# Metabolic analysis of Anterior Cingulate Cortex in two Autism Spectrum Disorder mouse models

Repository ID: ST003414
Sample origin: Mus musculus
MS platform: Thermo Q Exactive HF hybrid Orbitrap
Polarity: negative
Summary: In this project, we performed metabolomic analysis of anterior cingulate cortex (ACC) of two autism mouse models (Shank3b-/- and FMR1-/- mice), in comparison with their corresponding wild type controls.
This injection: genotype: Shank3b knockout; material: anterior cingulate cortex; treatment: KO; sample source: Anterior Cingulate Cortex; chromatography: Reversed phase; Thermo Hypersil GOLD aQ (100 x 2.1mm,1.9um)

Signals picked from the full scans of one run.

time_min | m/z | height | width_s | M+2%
2.11 | 245.115 | 1.4e5 | 6 | -
2.11 | 116.925 | 1.3e5 | 22 | -
2.12 | 323.044 | 1.4e5 | 5 | -
2.13 | 112.052 | 6.8e5 | 46 | -
2.13 | 110.025 | 2.7e5 | 12 | -
2.13 | 235.986 | 2.0e5 | 12 | -
2.13 | 227.105 | 1.2e5 | 5 | -
2.13 | 130.114 | 2.5e5 | 2 | -
2.13 | 116.951 | 2.4e5 | 6 | -
2.14 | 374.158 | 3.5e5 | 5 | -
2.14 | 281.037 | 3.1e5 | 8 | -
2.14 | 130.060 | 2.9e5 | 2 | -
2.14 | 116.906 | 2.5e5 | 13 | -
2.14 | 130.082 | 1.5e5 | 4 | -
2.14 | 322.046 | 1.3e5 | 5 | -
2.14 | 399.060 | 1.2e5 | 4 | -
2.14 | 130.081 | 1.1e5 | 4 | -
2.15 | 234.912 | 1.7e5 | 13 | -
2.15 | 359.111 | 1.1e5 | 8 | -
2.16 | 378.121 | 3.5e5 | 5 | -
2.16 | 130.062 | 2.5e5 | 3 | -
2.16 | 116.907 | 2.3e5 | 3 | -
2.16 | 377.124 | 1.2e5 | 6 | -
2.17 | 342.988 | 5.2e5 | 10 | 9
2.17 | 386.995 | 3.8e5 | 11 | -
2.17 | 131.945 | 1.5e5 | 14 | -
2.17 | 152.036 | 1.3e5 | 12 | -
2.17 | 140.036 | 1.1e5 | 12 | -
2.17 | 375.015 | 3.3e5 | 9 | -
2.17 | 245.067 | 1.5e5 | 10 | -
2.17 | 331.079 | 1.4e5 | 8 | -
2.17 | 431.076 | 1.2e5 | 6 | -
2.18 | 279.040 | 9.9e5 | 8 | -
2.18 | 289.068 | 2.5e5 | 10 | -
2.18 | 222.956 | 1.6e5 | 271 | -
2.18 | 306.059 | 9.7e5 | 8 | -
2.18 | 360.999 | 5.3e5 | 10 | -
2.18 | 360.002 | 5.0e5 | 11 | -
2.18 | 235.909 | 2.8e5 | 14 | -
2.18 | 116.905 | 2.6e5 | 3 | -
